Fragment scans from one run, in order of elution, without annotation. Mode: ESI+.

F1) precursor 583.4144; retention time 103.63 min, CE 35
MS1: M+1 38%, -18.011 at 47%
209.1632	4
221.1933	14
277.2533	8
283.2860	5
289.2921	5
319.1676	6
339.3050	4
357.3809	4
365.2274	5
375.4066	14
377.2767	5
379.4451	5
385.4195	7
403.4443	8
491.3101	27
509.4760	10
523.4540	4
525.4053	6
527.4922	7
547.4609	10
564.5095	11
565.4820	100

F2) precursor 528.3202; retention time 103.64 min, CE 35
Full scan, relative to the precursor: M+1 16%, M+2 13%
219.1109	27
272.1157	63
321.1218	100
323.2233	38
340.1633	29
345.3106	60
346.0623	39
394.3470	51
442.7192	22
465.9676	41
468.2963	63
480.2706	20
492.3371	25
510.3143	80
513.2143	41

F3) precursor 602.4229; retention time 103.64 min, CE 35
209.1706	5
221.2165	9
222.0622	6
223.0542	7
224.1854	4
234.9449	4
237.1156	5
249.2286	4
250.1736	4
302.3099	4
393.3835	4
394.4199	5
420.3531	5
442.8691	5
492.4841	5
508.2862	5
509.3347	27
510.4407	56
528.4384	6
566.4797	14
582.4385	6
584.4557	100

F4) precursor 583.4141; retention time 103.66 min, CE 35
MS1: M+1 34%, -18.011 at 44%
207.1434	8
211.1743	6
221.1422	16
235.2221	7
275.2189	6
277.3074	8
287.3188	5
301.3155	8
348.9863	6
357.3846	7
375.3597	12
377.3007	6
385.3695	6
403.2667	13
425.2439	6
481.4376	6
491.5587	29
509.2303	17
525.4518	5
527.4335	9
547.4918	6
565.3638	100

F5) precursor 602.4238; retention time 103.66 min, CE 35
191.7885	6
209.1636	5
221.1728	7
222.0804	8
223.1939	5
236.9372	5
277.0795	5
342.1899	7
364.2863	7
365.4501	5
379.3620	8
419.4203	5
420.8119	4
444.2870	4
508.3204	7
509.4439	38
510.4207	58
528.3643	6
544.4655	9
546.4714	5
566.5320	18
584.3923	100

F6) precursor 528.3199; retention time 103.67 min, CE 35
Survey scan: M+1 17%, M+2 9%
253.9887	53
263.2300	23
383.0060	100
393.1284	84
394.4379	33
396.1469	36
442.4398	45
444.6600	28
469.5411	69

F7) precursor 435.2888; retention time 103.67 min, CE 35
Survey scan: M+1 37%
122.9850	10
162.9230	9
173.0526	21
192.9339	10
215.2402	33
236.9604	10
263.1029	10
269.2453	14
277.0045	14
293.1158	24
302.0643	11
308.9299	16
312.7432	13
317.1148	14
319.3348	13
351.2832	21
355.3574	10
375.1522	9
391.3349	9
406.7456	15
417.3636	100
418.4442	24

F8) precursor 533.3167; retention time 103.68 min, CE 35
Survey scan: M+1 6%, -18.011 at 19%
162.9795	33
164.0443	6
191.0543	7
206.9886	100
208.0152	35
221.0631	59
222.1177	32
238.8324	4
239.7911	3
251.0199	29
252.0784	15
253.0724	3
262.9987	19
264.1050	8
294.8456	23
295.9603	10
350.7815	5
382.7981	4
383.9390	4
424.9133	8
425.9021	6
515.2191	4

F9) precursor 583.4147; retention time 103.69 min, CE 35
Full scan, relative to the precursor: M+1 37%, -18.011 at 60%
207.2153	6
209.2486	6
221.1227	13
247.1098	6
261.2367	6
277.2527	8
283.2023	5
319.2403	7
357.2149	6
375.2685	11
385.3218	5
403.3284	12
409.2166	5
411.2675	6
477.4390	6
491.4116	32
509.3795	7
523.3734	6
527.4779	7
547.3671	19
564.6981	14
565.3609	100

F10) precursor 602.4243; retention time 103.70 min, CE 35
207.0898	5
209.1353	7
210.0962	4
212.2618	5
221.2596	8
222.1199	13
223.0915	6
224.1148	6
283.1420	5
284.2631	5
376.4639	4
393.3698	5
417.2755	4
443.3882	4
492.3561	8
508.4455	10
509.3361	32
510.4569	71
544.4713	5
546.3434	7
566.3962	14
584.5202	100

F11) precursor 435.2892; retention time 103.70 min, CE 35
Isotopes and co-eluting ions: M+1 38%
167.1224	8
196.9511	8
211.0538	14
233.1188	12
259.0753	8
263.3151	13
275.2023	12
285.2401	12
295.2823	8
303.1890	7
309.0703	23
315.2202	10
325.0300	11
351.3587	10
354.0860	8
361.4075	17
363.4174	13
377.2947	34
399.1339	23
416.7921	19
417.3922	100
418.4198	8

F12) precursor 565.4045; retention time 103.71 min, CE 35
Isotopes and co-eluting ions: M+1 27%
239.1333	19
291.2092	12
297.2224	12
299.0222	18
329.3867	17
357.3323	15
365.1213	13
385.2515	27
393.3481	12
407.4035	15
445.2012	16
491.3975	27
492.1740	11
503.2391	17
504.0950	12
505.3398	49
506.3439	44
507.3472	39
508.9814	22
509.9669	19
547.3286	100
548.3234	14

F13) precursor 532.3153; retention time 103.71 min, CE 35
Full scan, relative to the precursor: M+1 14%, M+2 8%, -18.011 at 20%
162.9662	37
164.0395	14
207.0520	100
208.1129	69
220.9936	54
222.0945	66
251.1106	28
252.0932	25
263.0220	19
264.0338	16
294.8669	15
295.7345	12
350.7299	6
351.8140	7
382.9490	6
403.1987	5
424.8790	6
425.8506	16
459.4386	5
473.4721	8
475.3395	13
515.1993	19

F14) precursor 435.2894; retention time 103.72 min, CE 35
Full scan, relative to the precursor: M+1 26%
128.0906	11
147.0876	12
212.8479	14
233.9962	9
274.3161	25
281.0630	15
287.1203	15
291.2129	19
295.3486	27
303.2720	10
317.3723	14
333.3975	13
335.0243	9
347.0508	15
367.0069	10
372.4460	13
377.1505	84
379.2437	12
393.3177	22
399.1397	23
417.2326	100
420.2422	39

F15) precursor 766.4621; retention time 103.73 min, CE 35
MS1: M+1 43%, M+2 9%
221.1130	26
233.0760	68
234.9362	41
248.9189	9
264.9872	25
266.1859	10
277.0945	69
279.0828	19
292.9870	10
309.1328	16
320.8395	40
365.0637	23
406.9226	29
408.6932	13
449.6834	10
450.2932	17
450.9744	100
494.8671	74
514.0931	8
558.0795	26
602.0044	15
747.5227	11

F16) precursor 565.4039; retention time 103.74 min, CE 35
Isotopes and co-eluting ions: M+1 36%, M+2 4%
221.2695	27
222.9716	13
249.2648	13
287.2650	21
297.2545	18
335.4175	11
337.3483	15
385.3738	16
405.4301	30
410.4603	11
433.3287	11
445.2933	12
465.4728	12
473.4847	26
477.2731	18
504.1660	15
505.3282	16
506.2385	30
507.3859	32
509.2102	15
537.3258	13
547.4017	100

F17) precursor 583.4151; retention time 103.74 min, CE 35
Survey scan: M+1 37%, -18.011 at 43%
209.1472	8
211.1073	9
221.1679	14
277.2546	9
278.3162	8
297.1174	9
320.3235	10
343.2754	8
371.2241	9
376.3085	11
436.4215	9
491.2624	18
492.4022	20
509.4421	14
510.5399	13
524.3148	8
526.1627	10
527.3279	13
548.4108	13
565.4442	52
566.4333	100
567.4456	14

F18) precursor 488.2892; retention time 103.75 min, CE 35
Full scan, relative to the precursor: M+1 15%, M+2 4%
146.9957	10
162.9373	12
191.0938	8
207.1447	17
251.0161	100
338.9446	23
380.8484	75
445.3236	4
470.4995	8

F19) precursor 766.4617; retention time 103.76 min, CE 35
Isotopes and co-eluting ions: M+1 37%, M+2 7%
221.0570	30
233.0458	77
235.0557	32
248.9220	16
264.9460	28
266.1412	14
277.0671	78
279.1364	16
292.9622	21
308.9932	15
310.1360	14
320.8725	55
365.0731	21
406.8743	53
409.0280	12
450.2269	36
451.0025	100
494.4216	15
495.0403	51
513.9323	12
558.2190	34
602.1800	23

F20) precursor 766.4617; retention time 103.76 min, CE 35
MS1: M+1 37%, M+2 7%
221.1123	19
222.1331	13
233.0194	50
234.0628	18
234.9926	30
248.9164	13
265.0276	18
277.0471	56
278.0826	19
279.0394	22
310.1736	14
320.7306	33
365.0547	16
406.9836	40
407.8751	21
450.9219	100
451.9366	48
494.8146	40
495.9075	25
558.1114	17
559.0801	18
603.1906	13

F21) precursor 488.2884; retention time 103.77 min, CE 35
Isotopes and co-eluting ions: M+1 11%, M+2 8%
146.9719	10
163.1166	6
190.8284	4
207.0723	10
251.0761	100
291.0958	3
338.2135	4
338.9611	12
380.2671	13
380.9965	57
418.4859	5
470.4190	6

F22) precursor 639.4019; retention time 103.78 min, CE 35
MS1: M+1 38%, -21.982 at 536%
441.4157	3
475.3833	5
489.5222	5
533.3583	7
547.3802	16
581.4458	100
621.5120	8

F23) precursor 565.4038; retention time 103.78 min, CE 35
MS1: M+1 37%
195.0422	22
221.2170	51
289.1707	22
291.0726	29
310.3820	26
311.2132	25
327.3003	19
331.1582	52
363.3311	32
371.4183	20
403.2863	28
411.4371	31
443.4070	21
465.2541	20
491.0558	18
505.3823	37
506.3475	48
507.3195	84
509.2746	29
528.8268	30
546.6074	41
547.5048	100

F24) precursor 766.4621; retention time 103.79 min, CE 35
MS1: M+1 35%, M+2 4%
221.0844	25
233.0950	62
234.9557	36
248.9059	9
262.9868	9
265.0325	21
266.0964	13
277.0474	100
278.8801	18
293.0427	26
309.0340	23
310.1410	15
320.8855	33
364.8392	21
406.8394	75
408.8774	15
450.2960	13
450.9605	99
494.8458	53
514.0439	17
558.0622	23
602.0536	12

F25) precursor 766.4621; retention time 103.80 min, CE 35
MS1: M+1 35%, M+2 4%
221.1316	18
233.0245	65
234.1263	27
234.9194	34
264.9549	18
266.0263	27
277.0486	100
278.0175	44
279.0620	16
293.0187	38
310.1416	43
321.0818	29
364.9921	19
406.8445	76
407.9011	52
450.3041	24
450.9979	95
451.9949	51
495.1651	35
495.9788	22
558.0156	22
603.1315	21

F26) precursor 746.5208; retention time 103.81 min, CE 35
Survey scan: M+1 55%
297.1621	9
493.6522	4
511.5359	14
529.4169	94
546.7591	9
547.4117	64
565.1237	36
641.6236	6
658.0656	8
675.4570	9
685.6797	13
686.5821	7
687.6464	6
688.7256	6
693.1665	16
693.7938	8
697.5727	4
710.4290	7
711.4625	100
727.4074	12
728.7316	22
729.4504	40

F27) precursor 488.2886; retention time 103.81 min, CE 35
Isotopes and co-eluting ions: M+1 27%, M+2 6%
146.9995	8
162.9745	7
191.0713	3
206.9973	9
221.0756	7
251.0092	100
295.0068	5
338.7899	20
380.4550	14
381.1148	44
470.4077	7

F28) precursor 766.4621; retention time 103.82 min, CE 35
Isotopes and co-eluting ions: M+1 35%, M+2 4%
233.0015	24
234.0962	23
235.0987	46
266.0540	27
277.1054	100
278.0589	47
279.0235	63
293.1929	30
311.0278	29
323.1201	22
406.8895	55
407.8309	53
408.8171	42
450.7262	36
452.0399	67
453.0693	72
494.9083	28
496.1392	23
497.0668	28
560.2059	28
749.5958	23
750.4120	20

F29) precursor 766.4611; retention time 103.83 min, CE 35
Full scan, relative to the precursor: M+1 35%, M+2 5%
221.0667	28
233.0369	59
234.0792	20
234.9670	40
248.9584	17
264.9299	15
266.0054	18
277.0237	100
278.0341	40
292.9392	44
310.0675	32
320.9613	28
406.9523	73
407.8503	38
450.2681	15
450.9144	65
451.8675	49
494.7767	44
495.8220	21
558.1635	23
559.0822	20
603.1094	15

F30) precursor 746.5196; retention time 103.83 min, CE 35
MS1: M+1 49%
279.2442	3
297.3238	6
493.5903	6
511.4232	13
529.4617	77
547.2509	92
556.8962	5
565.2338	27
632.4679	3
645.3726	3
658.4955	4
675.3997	13
685.6367	14
686.7565	11
687.6608	7
688.7108	6
693.4225	29
710.5353	6
711.4359	100
727.4874	9
728.4818	23
729.3291	37

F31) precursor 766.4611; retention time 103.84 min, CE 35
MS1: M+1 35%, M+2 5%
223.0749	40
233.0239	46
234.0847	40
235.0221	85
266.0414	34
277.0047	100
278.0905	28
279.1318	89
292.9166	71
310.6982	35
320.9413	41
321.9351	38
406.9191	75
407.8052	41
408.4131	65
409.1216	65
450.9549	72
452.0214	66
452.9385	88
495.4275	30
496.4540	39
560.1502	26

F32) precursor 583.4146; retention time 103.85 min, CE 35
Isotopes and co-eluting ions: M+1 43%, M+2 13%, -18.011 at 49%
207.1036	11
221.0478	12
230.9375	8
247.2193	7
283.2913	12
287.2417	9
353.4305	7
371.1698	12
376.2687	9
403.3524	10
404.4543	12
410.3174	9
428.3232	9
454.3760	11
478.4394	9
491.4332	11
492.4376	22
524.3917	7
528.4106	12
548.5082	12
565.6300	13
566.5668	100

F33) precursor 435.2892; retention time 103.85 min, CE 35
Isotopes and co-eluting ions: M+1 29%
133.1579	30
194.9529	21
221.1595	25
263.2971	15
275.2461	43
335.1584	84
373.2566	17
375.3995	18
376.3840	21
377.4200	54
379.3399	43
393.2185	39
400.3341	100
418.2422	51

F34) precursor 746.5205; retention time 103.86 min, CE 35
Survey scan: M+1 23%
297.1556	6
493.4310	5
511.3473	13
527.2099	4
529.4410	76
546.7114	6
547.3715	69
565.1383	26
572.7225	4
597.5827	3
658.4634	5
675.3424	7
685.6221	15
686.5067	10
688.4922	7
693.4468	9
711.2796	100
727.5184	8
728.7178	8
729.4567	42

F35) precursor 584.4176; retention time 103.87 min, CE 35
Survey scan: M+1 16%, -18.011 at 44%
209.1808	9
221.0268	11
265.3213	8
278.2354	7
312.2686	7
349.1924	8
361.3748	7
365.3810	8
366.2742	10
371.0073	15
375.3807	7
376.2826	10
404.4176	7
412.3804	8
420.3553	6
492.4687	17
510.4222	9
525.5574	7
528.4987	9
548.6203	8
565.6757	52
566.5052	100

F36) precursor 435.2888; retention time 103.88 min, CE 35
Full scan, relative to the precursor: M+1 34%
223.2691	20
240.0953	49
250.0641	12
259.1135	17
285.0543	24
289.2717	12
291.3499	12
296.2261	17
301.3469	14
327.2017	16
328.1650	14
335.1189	13
347.1820	48
358.4101	32
368.4544	17
375.3059	24
377.2450	33
378.4506	15
394.4527	13
417.2472	35
418.3441	100
419.0313	43

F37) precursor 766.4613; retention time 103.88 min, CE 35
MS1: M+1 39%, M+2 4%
223.1620	30
233.0982	47
234.2108	25
235.0721	75
277.0542	94
278.1055	58
279.0836	100
292.8987	87
310.1041	83
310.9967	34
323.1232	33
337.0690	91
365.0948	33
407.4565	87
408.9883	61
450.9927	50
451.9985	45
453.0976	57
496.8675	30
516.2009	38
560.0677	29
750.4971	27

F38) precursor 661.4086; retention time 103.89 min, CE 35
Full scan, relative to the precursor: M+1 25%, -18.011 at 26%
221.0678	12
233.1612	10
247.1591	10
286.2804	10
302.3160	7
312.3869	10
329.2947	11
331.2410	6
345.3408	18
382.3015	24
411.3194	16
436.8258	7
437.4283	24
505.5027	7
523.3771	8
569.3366	20
597.4630	28
601.5359	11
603.4211	16
615.4226	100
642.8317	12
643.4904	30

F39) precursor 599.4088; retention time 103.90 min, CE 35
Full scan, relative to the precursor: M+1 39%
207.1988	3
209.1327	4
221.2336	17
223.1528	3
233.2070	4
281.2090	5
287.2859	3
299.3090	3
364.2687	4
365.2993	4
373.3864	4
377.3362	6
391.2045	6
401.3990	3
415.3459	4
441.3022	6
489.3517	3
493.4366	3
507.3513	100
563.5453	7
581.5137	41

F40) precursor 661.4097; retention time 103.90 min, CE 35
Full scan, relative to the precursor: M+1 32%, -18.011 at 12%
207.0096	9
221.1914	10
234.9899	9
247.2652	19
267.0898	9
286.2283	18
313.3141	9
329.2363	12
345.1692	24
363.3672	11
382.2788	41
411.2822	27
437.2870	27
569.3566	27
579.3184	15
597.4044	27
601.6727	15
603.2599	13
615.3936	100
617.3192	10
642.6019	13
643.4059	50

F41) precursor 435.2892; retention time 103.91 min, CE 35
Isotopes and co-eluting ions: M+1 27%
167.0164	16
178.8420	35
189.0303	24
213.9892	36
265.2182	30
281.2332	36
288.2976	22
305.3759	29
349.2968	30
381.4106	20
390.2196	51
417.8570	41
418.4575	100

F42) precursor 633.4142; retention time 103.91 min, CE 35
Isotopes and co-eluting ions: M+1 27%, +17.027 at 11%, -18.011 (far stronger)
191.0366	8
199.1720	8
221.1288	16
243.1631	9
253.1998	8
286.1297	10
311.1136	11
325.3446	9
371.3622	8
407.3359	13
421.3495	8
475.3154	8
477.4385	9
493.5251	10
541.2977	11
558.9578	8
573.4557	27
575.3931	24
587.4102	38
597.5497	29
614.7485	16
615.3859	100

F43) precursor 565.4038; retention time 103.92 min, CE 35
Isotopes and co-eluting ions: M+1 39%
207.2063	21
209.0895	28
221.0575	51
265.3258	22
266.2543	15
271.1027	24
272.1060	21
279.1525	19
290.2462	15
312.3327	15
323.2501	15
331.2332	18
357.3188	15
371.3693	36
385.4041	25
407.2319	18
473.4470	40
474.4555	41
509.2648	38
510.4302	36
547.4108	60
548.3517	100

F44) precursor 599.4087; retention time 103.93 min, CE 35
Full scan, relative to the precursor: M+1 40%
207.0400	5
209.0064	7
221.1208	15
223.1709	3
233.2002	4
237.1667	3
281.2560	4
299.1985	3
359.2610	4
364.2516	5
377.3379	4
391.3749	7
441.3320	7
489.3943	6
493.4633	4
507.3494	100
563.4615	8
581.4831	51

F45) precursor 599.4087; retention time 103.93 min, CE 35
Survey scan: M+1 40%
209.0564	4
221.1075	17
222.2152	6
237.2831	3
247.1694	3
281.1924	4
287.1147	3
299.2076	4
359.0782	3
360.2897	3
365.2356	6
378.3257	7
392.3698	5
423.9766	4
442.4057	5
490.5150	5
494.4362	6
507.5007	30
508.4982	100
526.2947	5
564.4174	10
582.3896	81

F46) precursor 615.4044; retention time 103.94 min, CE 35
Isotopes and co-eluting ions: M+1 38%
203.2086	7
221.0705	20
222.1486	7
233.1563	7
247.1210	5
286.2032	35
287.1628	17
288.2404	5
299.3569	10
313.2979	8
377.4333	5
379.3152	8
391.3662	12
409.3719	5
419.2793	5
507.5247	6
524.2808	26
525.4141	55
557.4257	8
559.5902	18
581.4542	22
599.3841	100

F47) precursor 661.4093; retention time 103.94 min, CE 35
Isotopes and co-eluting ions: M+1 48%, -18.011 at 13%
207.0904	7
221.1928	20
247.2370	14
249.1113	8
287.1719	8
289.2825	9
312.3372	11
329.2438	10
345.2241	26
377.3754	7
382.1716	24
389.2902	9
411.2798	22
437.3641	34
523.4214	15
569.4169	26
579.4490	8
597.5240	24
601.5917	10
603.2959	11
615.3456	100
643.4833	32

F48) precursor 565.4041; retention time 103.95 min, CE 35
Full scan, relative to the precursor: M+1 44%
181.1508	34
209.1592	23
221.1478	31
222.1477	31
238.1227	20
271.0926	27
272.0335	22
331.2300	27
358.2472	25
377.3237	21
385.2870	30
386.4149	22
430.3789	21
443.3680	21
458.5373	23
472.7182	20
473.3569	43
474.3216	100
509.4199	25
510.6100	48
547.4449	53
548.3979	97

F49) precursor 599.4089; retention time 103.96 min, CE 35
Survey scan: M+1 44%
207.1468	4
209.1179	4
221.1293	16
223.1241	3
233.1076	4
237.1779	3
281.1893	6
299.2841	5
359.2751	4
364.2476	3
373.2872	3
377.2523	5
391.3539	4
401.3699	3
415.3094	4
441.3825	8
489.3828	3
493.4942	4
507.3396	100
563.4202	8
581.4771	48

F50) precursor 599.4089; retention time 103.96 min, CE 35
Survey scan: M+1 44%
203.1598	4
207.1203	4
221.0723	12
222.0862	9
281.2907	4
299.2821	4
360.3173	4
364.1550	5
365.2636	6
377.2731	4
378.3511	7
392.3223	5
441.2678	4
442.2861	5
490.4143	6
494.3806	4
507.3455	22
508.4225	100
526.3928	4
564.4861	14
581.7043	9
582.4169	83

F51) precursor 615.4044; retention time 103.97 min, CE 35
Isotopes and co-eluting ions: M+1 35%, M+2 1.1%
185.0945	5
207.2388	5
209.1186	5
221.1745	20
222.1837	7
233.0880	7
261.1784	5
286.2235	34
287.1609	18
312.1207	6
353.3301	7
377.2816	6
379.2057	7
391.4157	15
507.3480	5
524.3627	17
525.4002	47
557.5207	11
559.4404	16
563.4379	5
581.5068	14
599.4601	100

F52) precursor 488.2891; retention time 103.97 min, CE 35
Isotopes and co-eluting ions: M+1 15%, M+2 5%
147.0535	21
206.9025	26
221.0536	37
222.0409	72
251.0387	90
252.2044	72
290.9167	16
309.0502	18
338.8056	17
339.9104	28
359.2345	15
382.2603	14
389.4658	30
391.3396	57
401.3648	32
405.3700	17
415.2375	20
431.5002	100
433.4038	18
443.3161	32
447.4815	15
471.4048	90

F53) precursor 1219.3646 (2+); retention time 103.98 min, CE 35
487.5371	34
607.3979	45
661.3237	32
671.4092	41
686.0494	18
735.8090	39
761.3448	27
786.6033	60
802.1173	100
828.3597	25
887.5865	56
897.9208	63
934.0466	47
971.8099	47
1000.1896	61
1045.2239	30
1083.5947	65
1085.6951	78
1087.6033	25
1089.5240	25
1109.1394	45
1159.9696	77

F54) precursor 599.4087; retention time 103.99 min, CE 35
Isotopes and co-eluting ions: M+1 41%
209.1664	4
221.1546	14
222.1827	6
233.1965	3
237.1221	3
238.1853	3
299.2566	4
360.2986	3
364.2829	5
365.3120	7
377.2399	6
378.3396	6
391.3256	4
392.2372	5
402.3084	4
442.2635	8
490.4321	4
507.4789	32
508.3834	100
564.5709	11
581.7599	18
582.4286	71

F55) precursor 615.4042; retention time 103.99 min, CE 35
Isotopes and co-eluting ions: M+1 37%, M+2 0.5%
195.0926	5
197.1132	6
221.0670	16
223.1467	6
233.1714	7
259.3047	6
271.2642	7
273.2881	6
285.1926	12
286.1957	38
287.3212	7
315.2298	5
352.1573	7
377.3589	14
378.3444	6
389.3549	7
441.3176	6
505.4106	7
523.4155	100
557.4267	11
579.2720	8
597.4363	56

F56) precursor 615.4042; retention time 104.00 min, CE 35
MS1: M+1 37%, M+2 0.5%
207.2183	6
221.0385	22
222.1911	6
233.2299	7
234.2135	6
271.2956	5
273.2431	5
274.2586	4
285.1970	7
286.2224	22
287.1826	23
298.2503	6
299.2961	6
312.2775	8
313.2867	5
378.2485	13
390.3978	9
523.5117	34
524.4103	100
558.4808	8
580.4025	10
598.3875	71

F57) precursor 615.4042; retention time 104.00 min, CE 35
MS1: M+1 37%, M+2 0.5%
209.1649	7
221.2583	16
222.0404	8
233.1841	6
271.3151	7
273.1964	6
286.1906	27
287.3162	6
297.2147	8
299.1987	7
301.2926	7
313.2561	9
379.3923	8
391.4731	13
431.3389	7
523.3495	6
524.5396	29
525.5220	39
543.4047	6
559.5032	16
581.4172	18
599.5245	100

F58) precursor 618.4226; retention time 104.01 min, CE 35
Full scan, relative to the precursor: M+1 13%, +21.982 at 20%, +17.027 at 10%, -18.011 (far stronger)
222.2108	8
234.1275	10
235.8878	10
237.2264	8
271.3073	8
276.3072	8
286.0905	15
287.3197	22
292.2362	9
313.8157	8
327.3219	9
329.7521	10
363.0927	7
392.2772	10
468.3570	10
525.3378	17
526.4023	24
558.3655	10
560.4457	29
564.6497	7
582.3094	10
600.4850	100

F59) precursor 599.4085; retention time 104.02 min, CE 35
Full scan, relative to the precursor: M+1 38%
210.1871	4
221.1898	7
222.0384	7
234.2121	4
248.2272	4
353.2742	3
361.3430	5
364.9807	5
366.3065	4
379.3150	4
392.3090	3
442.3602	4
443.3229	5
495.4420	4
507.5137	4
508.3257	26
509.3945	79
527.4476	4
543.3793	4
545.5009	4
565.5359	13
583.3865	100

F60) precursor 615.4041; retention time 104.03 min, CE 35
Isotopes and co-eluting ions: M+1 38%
197.1183	5
207.0585	6
221.0527	27
222.1362	8
225.0936	5
233.1561	5
234.1694	6
247.1844	5
273.3001	6
286.1984	30
287.1985	24
312.2712	5
313.3047	7
377.2923	8
378.3207	11
389.3415	6
506.4240	6
523.4684	48
524.4763	100
558.5431	6
580.4545	11
598.3116	84

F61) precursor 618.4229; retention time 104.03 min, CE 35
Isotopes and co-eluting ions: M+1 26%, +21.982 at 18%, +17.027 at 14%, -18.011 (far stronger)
221.2130	12
231.2072	9
265.0697	11
270.2798	8
273.0167	7
282.0396	9
286.0664	34
287.1919	46
288.1209	14
313.2655	12
315.2009	10
336.2104	7
391.7890	14
392.4723	17
431.6692	7
435.4078	8
525.5051	8
526.5218	28
560.5131	34
574.6363	8
582.5256	21
600.5173	100

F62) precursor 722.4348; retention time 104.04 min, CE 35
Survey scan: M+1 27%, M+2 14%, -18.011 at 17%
221.0708	30
233.0342	58
235.0143	24
248.9699	13
264.8759	15
266.0211	9
277.0105	96
279.0102	7
293.0244	8
309.0915	14
320.8389	30
363.0411	6
365.0145	11
394.9368	7
406.2526	18
407.0157	94
408.6851	7
450.7364	100
494.8219	8
514.2029	11
557.9914	19
704.2807	10

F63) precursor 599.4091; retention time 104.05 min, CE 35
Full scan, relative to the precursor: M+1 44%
209.1479	5
221.1978	12
222.1114	14
223.1839	7
237.2710	6
300.3347	4
352.2106	5
361.3138	4
365.3674	4
366.3987	6
378.2894	4
379.3528	6
391.2999	4
392.2600	6
393.3803	8
417.3146	5
443.3224	7
507.7221	7
509.3841	80
521.3448	5
565.2419	15
583.3724	100

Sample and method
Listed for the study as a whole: Petroselinum crispum, blank sample
Mass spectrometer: LTQ-FT (Thermo Fisher Scientific)
Run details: organism: Petroselinum crispum; cultivar: Paramount; treatment: greenhouse grown; tissue: shoot
Study: LC-MS analysis of parsley
Repository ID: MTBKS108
